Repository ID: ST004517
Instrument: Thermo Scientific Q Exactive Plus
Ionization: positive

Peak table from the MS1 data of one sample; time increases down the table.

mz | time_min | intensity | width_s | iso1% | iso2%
774.9384 | 11.13 | 5.9e5 | 3 | - | -
562.3355 | 11.13 | 4.7e5 | 3 | - | -
603.1821 | 11.15 | 3.6e6 | 3 | - | -
602.7807 | 11.15 | 3.5e6 | 3 | - | -
603.3829 | 11.15 | 2.9e6 | 3 | - | -
596.1709 | 11.15 | 1.7e6 | 3 | - | -
599.5761 | 11.15 | 1.6e6 | 4 | - | -
596.3714 | 11.15 | 1.4e6 | 3 | 35 | 80
588.1671 | 11.15 | 1.4e6 | 6 | - | -
592.7658 | 11.15 | 1.3e6 | 3 | 31 | 95
592.9663 | 11.15 | 1.3e6 | 3 | - | -
599.3758 | 11.15 | 1.3e6 | 3 | - | -
592.5646 | 11.15 | 1.2e6 | 3 | - | -
587.9666 | 11.15 | 1.1e6 | 4 | - | -
599.9777 | 11.15 | 1.1e6 | 3 | - | -
595.9703 | 11.15 | 1.0e6 | 4 | - | -
589.7621 | 11.15 | 9.1e5 | 4 | - | -
586.3579 | 11.15 | 8.3e5 | 3 | - | -
586.5571 | 11.15 | 6.1e5 | 3 | - | -
593.3673 | 11.15 | 5.5e5 | 4 | - | -
571.1404 | 11.15 | 4.6e5 | 3 | - | -
898.5692 | 11.16 | 3.8e6 | 5 | 53 | 18
611.7866 | 11.16 | 3.5e6 | 4 | - | -
611.9874 | 11.16 | 3.1e6 | 4 | - | -
611.5859 | 11.16 | 2.3e6 | 4 | - | -
612.1885 | 11.16 | 2.1e6 | 3 | - | -
608.3811 | 11.16 | 1.8e6 | 3 | - | -
484.2864 | 11.16 | 1.6e6 | 5 | 85 | -
598.1654 | 11.16 | 1.5e6 | 4 | - | -
608.5824 | 11.16 | 1.4e6 | 3 | - | -
601.5706 | 11.16 | 1.2e6 | 3 | - | -
597.1732 | 11.16 | 1.1e6 | 4 | - | -
608.1805 | 11.16 | 9.3e5 | 3 | - | -
601.7712 | 11.16 | 8.6e5 | 4 | - | -
605.1766 | 11.16 | 8.6e5 | 4 | 60 | -
594.5582 | 11.16 | 8.2e5 | 3 | 53 | -
604.7752 | 11.16 | 7.8e5 | 4 | - | -
598.5664 | 11.16 | 7.8e5 | 3 | - | -
601.3702 | 11.16 | 7.2e5 | 3 | - | -
595.1616 | 11.16 | 7.0e5 | 3 | - | -
478.6111 | 11.16 | 6.8e5 | 3 | 70 | -
472.9358 | 11.16 | 6.2e5 | 5 | 83 | -
498.6391 | 11.16 | 5.6e5 | 2 | - | -
574.3455 | 11.16 | 5.5e5 | 3 | - | -
537.3121 | 11.17 | 1.5e6 | 3 | 78 | -
531.6367 | 11.17 | 1.4e6 | 4 | 94 | -
357.2785 | 11.17 | 1.4e6 | 3 | - | -
525.9613 | 11.17 | 1.2e6 | 3 | 106 | -
596.9722 | 11.17 | 1.2e6 | 4 | - | -
604.9759 | 11.17 | 1.1e6 | 4 | - | -
597.9642 | 11.17 | 1.0e6 | 3 | 39 | -
805.4646 | 11.17 | 1.0e6 | 5 | 87 | -
594.9603 | 11.17 | 9.9e5 | 4 | - | -
596.7719 | 11.17 | 9.3e5 | 6 | - | -
333.2632 | 11.17 | 7.1e5 | 3 | - | -
583.3510 | 11.17 | 5.5e5 | 3 | - | -
614.1825 | 11.17 | 4.9e5 | 3 | - | -
508.1808 | 11.17 | 4.4e5 | 3 | - | -
620.5918 | 11.19 | 3.3e6 | 3 | - | -
620.7924 | 11.19 | 3.0e6 | 3 | - | -
620.3911 | 11.19 | 1.9e6 | 4 | - | -
606.9704 | 11.19 | 1.4e6 | 3 | - | -
617.1864 | 11.19 | 1.3e6 | 3 | - | -
620.9939 | 11.19 | 1.3e6 | 4 | - | -
603.5645 | 11.19 | 1.3e6 | 3 | - | -
605.7774 | 11.19 | 1.2e6 | 3 | - | -
607.1710 | 11.19 | 1.1e6 | 3 | - | -
610.3760 | 11.19 | 1.1e6 | 3 | - | -
617.3878 | 11.19 | 1.1e6 | 3 | - | -
613.7812 | 11.19 | 1.1e6 | 3 | - | -
613.9819 | 11.19 | 1.0e6 | 3 | 51 | 71
603.7652 | 11.19 | 8.9e5 | 3 | - | -
605.5771 | 11.19 | 8.8e5 | 4 | - | -
605.9783 | 11.19 | 8.7e5 | 4 | - | -
617.5879 | 11.19 | 8.6e5 | 4 | - | -
616.9860 | 11.19 | 8.6e5 | 3 | - | -
607.3723 | 11.19 | 7.2e5 | 3 | - | -
613.5801 | 11.19 | 7.1e5 | 3 | - | -
606.7695 | 11.19 | 7.1e5 | 3 | 50 | -
603.9670 | 11.19 | 6.3e5 | 3 | - | -
610.1747 | 11.19 | 5.9e5 | 4 | - | -
768.4284 | 11.19 | 5.5e5 | 6 | 49 | -
607.5723 | 11.19 | 4.8e5 | 2 | - | -
629.3972 | 11.20 | 2.5e6 | 3 | - | -
498.9617 | 11.20 | 1.9e6 | 4 | 72 | -
629.5978 | 11.20 | 1.8e6 | 3 | - | -
629.1965 | 11.20 | 1.6e6 | 3 | - | -
527.6705 | 11.20 | 1.4e6 | 2 | - | -
629.7989 | 11.20 | 1.3e6 | 3 | - | -
527.5036 | 11.20 | 1.2e6 | 3 | - | -
312.2166 | 11.20 | 1.0e6 | 4 | - | -
614.5830 | 11.20 | 9.5e5 | 3 | - | -
614.7838 | 11.20 | 8.0e5 | 4 | - | -
625.9921 | 11.20 | 8.0e5 | 3 | - | -
615.7758 | 11.20 | 7.8e5 | 3 | - | -
487.6110 | 11.20 | 7.5e5 | 5 | 62 | -
614.3824 | 11.20 | 7.5e5 | 4 | - | -
453.2300 | 11.20 | 7.4e5 | 4 | - | -
493.2865 | 11.20 | 6.9e5 | 5 | 66 | -
622.5867 | 11.20 | 6.9e5 | 3 | - | -
